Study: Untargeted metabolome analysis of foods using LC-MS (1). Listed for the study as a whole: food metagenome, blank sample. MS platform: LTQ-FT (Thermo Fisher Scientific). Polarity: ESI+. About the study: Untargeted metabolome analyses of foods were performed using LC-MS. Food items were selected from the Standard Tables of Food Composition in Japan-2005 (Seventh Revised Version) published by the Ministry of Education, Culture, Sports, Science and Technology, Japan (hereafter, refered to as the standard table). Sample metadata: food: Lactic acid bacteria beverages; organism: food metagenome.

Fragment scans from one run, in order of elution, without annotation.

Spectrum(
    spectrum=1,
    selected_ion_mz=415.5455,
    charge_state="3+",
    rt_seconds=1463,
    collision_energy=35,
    data=[(533.0255, 100), (541.8308, 76), (355.8450, 52), (542.5278, 47), (515.0925, 33), (403.7453, 31), (523.9970, 30), (361.6860, 21), (500.0064, 14), (333.5437, 6), (534.0206, 6), (343.6906, 6), (349.9609, 4), (500.9234, 4), (334.1473, 3), (573.3610, 3), (524.8947, 3), (404.4490, 2), (144.9179, 2)]
)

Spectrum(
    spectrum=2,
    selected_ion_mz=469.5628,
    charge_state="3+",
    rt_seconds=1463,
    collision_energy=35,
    data=[(614.0927, 100), (457.7737, 93), (623.0870, 88), (409.7672, 66), (605.0573, 36), (596.1367, 30), (415.7448, 24), (403.7701, 8), (580.8954, 7), (460.0898, 7), (451.5721, 6), (458.8025, 5), (571.8288, 5), (586.9688, 5), (452.4576, 4), (397.6587, 4), (581.6566, 4), (623.9041, 4), (144.8000, 3), (381.6738, 2), (614.9997, 2), (554.1212, 2), (572.5008, 2), (460.8780, 2)]
)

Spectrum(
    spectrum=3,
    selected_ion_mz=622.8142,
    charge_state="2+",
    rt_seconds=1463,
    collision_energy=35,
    data=[(515.0227, 100), (605.0031, 60), (500.0538, 59), (613.8455, 17), (461.2287, 15), (523.9737, 10), (506.0826, 8), (532.9018, 6), (595.7202, 3), (533.5499, 2), (541.7641, 2), (507.0002, 2)]
)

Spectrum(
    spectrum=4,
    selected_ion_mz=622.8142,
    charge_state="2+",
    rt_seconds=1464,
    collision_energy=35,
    data=[(515.1375, 100), (500.0694, 42), (614.0110, 37), (604.8400, 24), (605.4927, 21), (461.0857, 10), (524.0580, 6), (506.1743, 4), (596.1840, 4), (500.9456, 3), (532.9560, 3), (541.8954, 3)]
)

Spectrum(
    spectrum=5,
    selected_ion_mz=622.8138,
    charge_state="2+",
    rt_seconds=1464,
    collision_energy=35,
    data=[(515.0468, 100), (500.0436, 53), (604.8840, 36), (613.9415, 19), (605.5064, 8), (461.1335, 8), (506.0266, 7), (532.9256, 6), (523.9907, 4), (587.0258, 3), (595.9845, 3), (547.7548, 3), (491.3715, 2)]
)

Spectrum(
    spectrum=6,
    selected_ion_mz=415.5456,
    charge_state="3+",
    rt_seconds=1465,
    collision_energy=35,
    data=[(542.0722, 100), (533.0186, 64), (355.8052, 46), (524.0827, 32), (515.0762, 27), (500.0547, 23), (361.7209, 22), (403.6779, 17), (542.9864, 3), (397.6803, 3), (333.7188, 2), (461.1245, 2)]
)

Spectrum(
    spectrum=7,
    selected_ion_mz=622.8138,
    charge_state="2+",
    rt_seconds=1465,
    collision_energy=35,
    data=[(515.0718, 100), (605.0987, 42), (614.0098, 41), (499.9114, 34), (500.5966, 13), (461.0850, 8), (523.8997, 6), (533.0579, 4), (515.9683, 4), (596.0328, 4), (542.0066, 3), (506.4214, 2), (586.9763, 2), (606.0987, 2), (505.8028, 2)]
)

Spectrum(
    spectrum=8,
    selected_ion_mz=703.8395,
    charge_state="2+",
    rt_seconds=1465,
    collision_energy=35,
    data=[(686.0208, 100), (677.0128, 33), (586.9044, 31), (581.0522, 29), (595.8931, 24), (571.8413, 14), (553.9396, 11), (667.9247, 11), (568.9221, 11), (661.8763, 9), (652.8671, 9), (613.9560, 5), (572.6043, 4), (662.5441, 4), (658.9318, 4), (668.5542, 4), (587.5754, 3), (605.0944, 3), (541.9700, 3), (623.1756, 3), (515.0873, 2), (569.5276, 2)]
)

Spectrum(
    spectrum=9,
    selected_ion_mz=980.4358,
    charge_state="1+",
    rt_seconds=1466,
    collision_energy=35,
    data=[(962.4200, 100), (532.3386, 84), (741.1957, 32), (759.2401, 28), (682.4800, 25), (777.4932, 25), (723.3598, 21), (705.4237, 15), (681.5991, 14), (706.2336, 14), (664.3054, 8), (663.4581, 7), (418.3597, 7), (724.2689, 6), (498.3460, 5), (741.8126, 5), (646.6439, 5), (639.4119, 3), (622.2214, 3), (563.4351, 3), (915.6014, 3), (620.9567, 2), (860.2277, 2), (580.4489, 2), (918.4355, 2)]
)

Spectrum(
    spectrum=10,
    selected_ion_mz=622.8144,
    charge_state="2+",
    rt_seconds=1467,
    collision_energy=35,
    data=[(514.9756, 100), (604.9371, 50), (500.0331, 43), (613.8582, 22), (460.9594, 9), (596.0199, 7), (506.1754, 6), (523.8126, 4), (581.0500, 4), (554.3128, 3)]
)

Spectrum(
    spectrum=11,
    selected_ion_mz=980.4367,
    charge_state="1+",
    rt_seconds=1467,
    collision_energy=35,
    data=[(962.3691, 100), (532.3497, 78), (741.3270, 28), (682.2943, 25), (723.3356, 24), (759.5054, 22), (706.3516, 18), (777.4343, 17), (705.4489, 14), (418.2770, 9), (663.4185, 8), (487.1128, 7), (622.2795, 7), (515.2468, 6), (646.4749, 6), (665.2849, 5), (681.2243, 5), (945.2995, 5), (664.3538, 4), (903.4398, 4), (587.5079, 4), (496.4631, 4), (639.2194, 3), (867.1101, 3), (580.4349, 3), (392.2890, 2), (372.2824, 2), (628.0812, 2)]
)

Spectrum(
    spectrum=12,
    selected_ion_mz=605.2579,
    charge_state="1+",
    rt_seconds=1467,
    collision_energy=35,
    data=[(587.2275, 100), (440.2316, 82), (458.2252, 54), (410.2911, 30), (392.4122, 28), (382.3292, 27), (327.3682, 23), (569.3708, 22), (309.2460, 21), (551.1441, 14), (476.3323, 12), (364.1381, 12), (209.1777, 11), (420.3358, 10), (414.3036, 10), (561.3954, 9), (570.3511, 9), (482.6704, 8), (422.4071, 7), (568.5071, 7), (526.3110, 7), (310.2606, 6), (524.4227, 6), (279.0674, 6), (592.8207, 6), (394.0948, 5), (588.3727, 5), (383.2481, 5), (543.1746, 5), (430.4049, 5), (556.4553, 5), (366.3288, 4), (299.2112, 4), (226.1508, 4), (404.2535, 4), (496.4296, 4)]
)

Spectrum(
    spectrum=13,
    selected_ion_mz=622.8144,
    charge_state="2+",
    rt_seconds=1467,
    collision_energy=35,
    data=[(515.0861, 100), (500.0570, 53), (605.0518, 46), (613.9937, 39), (461.0940, 11), (533.1375, 8), (506.1633, 5), (596.2889, 5), (605.8823, 4), (524.4739, 4), (516.0085, 4), (541.8246, 3), (523.8413, 3), (563.1760, 2)]
)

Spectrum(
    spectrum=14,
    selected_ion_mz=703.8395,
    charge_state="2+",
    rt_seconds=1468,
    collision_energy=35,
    data=[(686.1566, 100), (595.9533, 39), (662.0252, 35), (580.8549, 26), (571.9598, 21), (676.9255, 18), (554.1274, 18), (586.8269, 17), (667.9803, 10), (568.7978, 9), (653.1192, 8), (649.8961, 5), (613.9259, 5), (587.4882, 4), (622.8367, 4), (533.2742, 3), (604.8139, 3), (581.5497, 3), (623.4415, 3), (643.7995, 3), (520.9217, 3), (603.7379, 2), (629.1732, 2)]
)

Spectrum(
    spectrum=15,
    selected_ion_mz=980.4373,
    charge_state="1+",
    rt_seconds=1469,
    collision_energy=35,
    data=[(962.3923, 100), (532.3831, 78), (723.3380, 33), (741.3806, 31), (759.2570, 24), (682.5115, 21), (705.3184, 17), (777.5732, 11), (706.4243, 11), (418.2196, 10), (665.3386, 10), (580.2794, 6), (622.6035, 5), (605.3511, 5), (945.0386, 4), (487.2388, 4), (963.1309, 4), (646.3685, 4), (664.4272, 3), (389.2596, 3), (663.4045, 3), (563.4772, 3), (515.4756, 3), (458.2715, 3), (619.3063, 3), (903.4447, 3), (681.8383, 3), (479.4092, 2), (930.6826, 2), (713.9092, 2)]
)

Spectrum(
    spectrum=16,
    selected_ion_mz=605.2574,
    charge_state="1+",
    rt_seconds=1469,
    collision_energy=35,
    data=[(440.3009, 100), (587.2374, 78), (458.3077, 64), (309.1044, 27), (410.3900, 27), (392.3624, 19), (327.3141, 17), (382.2304, 16), (586.2988, 15), (595.2543, 15), (569.4698, 14), (476.4988, 11), (497.1591, 10), (420.3458, 9), (404.2618, 9), (364.2240, 8), (482.4674, 8), (523.6263, 7), (425.0629, 7), (559.2931, 6), (414.4860, 6), (521.8409, 6), (423.3156, 6), (292.1869, 6), (497.7703, 6), (279.2533, 6), (366.3539, 5), (526.3915, 5), (555.4685, 5), (551.5925, 5), (592.5230, 4), (505.3859, 4), (562.7180, 4), (595.8755, 4), (487.1155, 4), (504.6542, 4)]
)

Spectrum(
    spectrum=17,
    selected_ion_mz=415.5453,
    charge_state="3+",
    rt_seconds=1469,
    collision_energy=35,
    data=[(542.0642, 100), (533.0552, 74), (355.7803, 43), (403.7949, 35), (515.0783, 27), (524.0898, 25), (361.7884, 19), (500.0756, 17), (542.9644, 12), (533.9626, 7), (515.9368, 5), (397.9978, 4), (524.8992, 4), (333.6930, 4), (356.8874, 2), (490.9693, 2)]
)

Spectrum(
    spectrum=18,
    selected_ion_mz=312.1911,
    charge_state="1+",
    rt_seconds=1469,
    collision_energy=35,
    data=[(197.0993, 100), (213.1224, 32), (168.9930, 13), (293.8855, 4), (294.9032, 2), (277.0839, 2)]
)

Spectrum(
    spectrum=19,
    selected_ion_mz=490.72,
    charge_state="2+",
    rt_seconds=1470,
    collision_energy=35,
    data=[(481.7337, 100), (777.5047, 62), (532.4528, 42), (759.3688, 26), (204.0317, 13), (431.0137, 11), (472.3763, 9), (482.4165, 7), (593.2905, 5), (473.1496, 5), (832.5307, 4), (581.4913, 4), (419.2286, 4), (210.0023, 4), (483.2762, 3), (588.2351, 3), (477.7116, 3), (478.8201, 3), (400.5399, 3), (751.2479, 3), (531.7787, 2), (730.7147, 2), (641.2348, 2)]
)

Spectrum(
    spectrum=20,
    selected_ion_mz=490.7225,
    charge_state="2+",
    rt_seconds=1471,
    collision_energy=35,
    data=[(481.8325, 100), (777.4411, 36), (532.3115, 35), (203.9035, 11), (759.3284, 8), (431.1398, 7), (599.7909, 6), (472.2877, 4), (751.5709, 3), (470.0269, 3), (445.3607, 3), (548.4691, 3), (246.2599, 3), (451.6851, 3), (329.1403, 3), (482.8914, 3), (752.5377, 2), (464.1683, 2), (372.3253, 2), (361.7692, 2), (603.7499, 2)]
)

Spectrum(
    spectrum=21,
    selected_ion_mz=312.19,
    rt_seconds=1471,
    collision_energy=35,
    data=[(197.0452, 100), (213.1721, 31), (168.9914, 14), (294.1449, 2)]
)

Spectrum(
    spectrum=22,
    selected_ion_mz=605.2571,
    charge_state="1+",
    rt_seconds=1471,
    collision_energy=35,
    data=[(458.3289, 100), (440.2626, 87), (587.2661, 81), (410.3070, 44), (586.5997, 31), (382.4271, 24), (556.0530, 24), (476.3174, 22), (595.4852, 21), (414.3361, 21), (392.2978, 18), (570.3928, 17), (309.1729, 17), (561.4939, 16), (562.4199, 12), (420.2855, 12), (366.3257, 12), (310.0671, 12), (327.3257, 11), (438.3626, 11), (430.5114, 11), (514.4474, 11), (283.3214, 9), (526.3406, 9), (357.2175, 8), (396.2637, 8), (523.8896, 7), (557.1557, 7), (576.4207, 7), (513.8168, 6), (209.0659, 6), (569.4814, 6), (404.2615, 6), (520.4122, 5), (477.5659, 5), (578.2350, 5)]
)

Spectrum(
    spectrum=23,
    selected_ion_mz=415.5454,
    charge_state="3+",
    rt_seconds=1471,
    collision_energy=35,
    data=[(542.0855, 100), (533.0404, 85), (403.8629, 68), (355.8226, 56), (524.0833, 29), (515.0666, 24), (361.8266, 23), (499.8327, 11), (397.7820, 10), (500.5485, 9), (333.8871, 5), (542.9199, 4), (533.9419, 4), (515.9058, 4), (491.0770, 3), (461.0522, 3), (404.8321, 3), (144.8627, 2), (525.0331, 2), (391.9777, 2), (381.7136, 2)]
)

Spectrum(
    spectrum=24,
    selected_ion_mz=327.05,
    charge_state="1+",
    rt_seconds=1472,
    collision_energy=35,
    data=[(309.1506, 100), (250.9496, 84), (321.0079, 45), (211.2670, 35), (230.1257, 31), (200.9260, 31), (236.9977, 24), (281.1865, 22), (227.0939, 21), (296.1568, 20), (223.9699, 19), (245.2634, 14), (260.7692, 14), (308.2348, 13), (283.1041, 12), (165.0692, 10), (228.7606, 9), (220.8065, 9), (291.2268, 7), (312.1712, 5), (214.9765, 4)]
)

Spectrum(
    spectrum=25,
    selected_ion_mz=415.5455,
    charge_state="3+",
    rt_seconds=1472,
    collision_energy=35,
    data=[(533.0729, 100), (403.8524, 90), (542.1214, 85), (355.8456, 76), (500.1702, 29), (515.0930, 26), (361.7094, 26), (524.4786, 24), (523.7759, 15), (397.7780, 14), (533.8945, 11), (543.0255, 10), (392.0529, 5), (333.9941, 3), (349.9156, 3), (404.8187, 3), (467.0835, 2), (357.0531, 2), (144.9205, 2)]
)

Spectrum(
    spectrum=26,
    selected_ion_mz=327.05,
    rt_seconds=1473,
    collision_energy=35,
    data=[(250.8809, 100), (309.0831, 99), (321.0624, 68), (270.2204, 68), (308.1137, 60), (269.1538, 59), (211.0074, 44), (230.1637, 36), (233.1226, 35), (174.9271, 34), (212.1295, 30), (315.1641, 27), (201.0735, 27), (291.1559, 24), (267.2758, 24), (214.9975, 23), (213.2173, 19), (268.2095, 16), (305.9775, 15), (229.1344, 15), (183.1417, 13), (271.2182, 11), (280.8851, 10), (289.2415, 10), (287.8932, 10), (266.2586, 8), (273.2269, 7), (248.9415, 6), (182.1167, 5), (255.1570, 5), (285.2917, 5), (223.2195, 5), (148.1554, 4), (180.9837, 4), (239.0598, 4), (168.8855, 4)]
)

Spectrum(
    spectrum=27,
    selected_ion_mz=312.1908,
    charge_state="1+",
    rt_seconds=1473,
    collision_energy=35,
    data=[(196.9843, 100), (213.0424, 27), (169.0991, 14), (185.0600, 3), (294.1313, 3), (186.1186, 2)]
)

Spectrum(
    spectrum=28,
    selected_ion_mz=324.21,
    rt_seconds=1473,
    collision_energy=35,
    data=[(268.1651, 100), (212.0916, 2)]
)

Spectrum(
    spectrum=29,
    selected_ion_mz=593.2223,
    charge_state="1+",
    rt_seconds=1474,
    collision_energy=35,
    data=[(446.2285, 100), (315.0914, 45), (418.0856, 21), (575.2209, 14), (370.1753, 13), (350.1609, 12), (244.0721, 10), (495.1344, 8), (580.8215, 8), (429.2987, 7), (535.9208, 6), (579.2251, 5), (427.9870, 5), (496.2032, 3), (583.6305, 3), (498.3920, 3), (534.7905, 3), (505.7444, 2), (580.2184, 2), (551.4593, 2), (558.1958, 2), (549.4120, 2)]
)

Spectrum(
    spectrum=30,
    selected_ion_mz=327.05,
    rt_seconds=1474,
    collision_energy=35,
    data=[(250.8622, 100), (246.8722, 98), (291.0467, 71), (320.9260, 60), (174.9886, 52), (270.2016, 50), (267.2727, 39), (211.0974, 33), (203.0254, 28), (254.8213, 28), (212.2057, 24), (285.7298, 24), (221.0643, 19), (214.2579, 17), (162.8005, 12), (215.0093, 11)]
)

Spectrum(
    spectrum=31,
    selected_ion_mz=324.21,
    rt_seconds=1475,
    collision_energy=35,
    data=[(268.1667, 100), (212.1804, 3), (306.1395, 3)]
)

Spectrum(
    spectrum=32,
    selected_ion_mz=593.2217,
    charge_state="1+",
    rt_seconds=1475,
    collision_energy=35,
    data=[(446.2094, 100), (315.1660, 43), (575.2578, 21), (418.2042, 13), (350.1537, 6), (429.1422, 6), (369.9548, 6), (243.9359, 6), (580.5568, 5), (579.5668, 4), (279.1835, 4), (494.9643, 3), (582.1909, 3), (544.6183, 3), (576.3793, 2), (428.1965, 2), (327.2737, 2)]
)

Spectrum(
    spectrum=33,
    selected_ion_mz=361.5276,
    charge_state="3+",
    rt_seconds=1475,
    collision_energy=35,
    data=[(349.7022, 100), (400.8785, 63), (391.8736, 60), (465.4334, 52), (376.7462, 37), (247.0361, 28), (474.4373, 24), (333.6901, 22), (219.0793, 13), (450.3349, 12), (483.4430, 11), (343.5506, 10), (460.9285, 9), (355.6929, 8), (409.7885, 8), (377.4234, 6), (350.4134, 6), (450.9564, 4), (410.4048, 3), (325.9897, 3), (418.8901, 3), (382.8356, 3)]
)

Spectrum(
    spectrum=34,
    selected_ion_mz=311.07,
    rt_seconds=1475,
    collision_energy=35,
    data=[(184.9932, 100), (293.1562, 21), (269.1754, 11), (149.0111, 9), (275.1071, 4), (292.1158, 3), (304.7608, 3), (257.1888, 3), (221.0592, 3), (265.2225, 3), (209.1969, 2)]
)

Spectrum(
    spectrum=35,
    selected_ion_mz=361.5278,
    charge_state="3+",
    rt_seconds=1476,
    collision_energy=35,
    data=[(349.7410, 100), (400.9110, 51), (391.7828, 33), (465.3780, 27), (376.7736, 22), (333.6717, 17), (247.0841, 17), (474.3197, 15), (450.3631, 11), (219.2088, 9), (466.0440, 9), (392.4492, 9), (474.9861, 7), (409.8522, 7), (456.4859, 6), (460.8620, 6), (355.8092, 6), (483.4107, 5), (377.4000, 5), (342.9730, 4), (350.6339, 3), (484.0692, 2)]
)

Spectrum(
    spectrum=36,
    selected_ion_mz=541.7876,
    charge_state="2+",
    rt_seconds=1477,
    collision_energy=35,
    data=[(515.0491, 100), (532.8785, 98), (500.0394, 57), (523.9238, 48), (533.4888, 35), (505.9792, 7), (460.8081, 6), (524.9008, 3)]
)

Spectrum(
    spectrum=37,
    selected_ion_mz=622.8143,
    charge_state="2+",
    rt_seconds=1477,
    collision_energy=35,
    data=[(500.0812, 100), (605.1148, 84), (613.8774, 79), (514.9550, 73), (515.5844, 40), (614.5081, 30), (596.0920, 21), (605.8784, 16), (461.1186, 12), (581.1351, 12), (586.9894, 12), (500.9201, 11), (572.2646, 8), (532.9950, 6), (524.1558, 6), (569.1805, 5), (597.0275, 5), (533.9297, 3), (554.2263, 2), (582.0067, 2), (542.0199, 2), (491.3792, 2), (587.8422, 2), (516.5445, 2)]
)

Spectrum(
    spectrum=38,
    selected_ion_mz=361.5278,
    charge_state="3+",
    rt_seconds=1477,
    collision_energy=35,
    data=[(349.7280, 100), (391.9646, 75), (465.5490, 46), (355.6349, 45), (400.7565, 43), (376.9090, 31), (247.0731, 24), (401.4351, 18), (333.7520, 18), (474.3703, 18), (410.0312, 17), (350.4576, 10), (475.0477, 10), (219.1079, 9), (450.5526, 9), (343.7024, 9), (419.0542, 8), (483.4313, 7), (456.6361, 6), (461.1108, 5), (383.2389, 3), (248.1097, 3), (353.4273, 3), (334.7172, 2), (466.4659, 2), (312.1183, 2)]
)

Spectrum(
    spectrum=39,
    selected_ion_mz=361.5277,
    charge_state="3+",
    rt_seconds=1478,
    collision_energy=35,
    data=[(349.7841, 100), (391.8224, 60), (376.9190, 58), (465.3015, 48), (400.7677, 45), (333.8594, 28), (246.9788, 25), (450.3446, 21), (474.3448, 21), (409.9291, 21), (219.0978, 15), (465.9455, 14), (392.4877, 12), (343.4767, 8), (355.5812, 8), (401.4207, 8), (483.4574, 7), (337.6425, 6), (344.1059, 5), (450.9890, 4), (419.2590, 4), (460.9899, 4), (383.3295, 3), (311.6588, 3), (475.5851, 3), (322.0206, 2), (352.4418, 2)]
)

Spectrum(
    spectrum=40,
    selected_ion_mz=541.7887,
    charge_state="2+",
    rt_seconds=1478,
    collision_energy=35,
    data=[(532.9294, 100), (515.0516, 89), (523.9710, 33), (500.0354, 32), (505.9282, 7), (460.9383, 6), (484.9610, 3)]
)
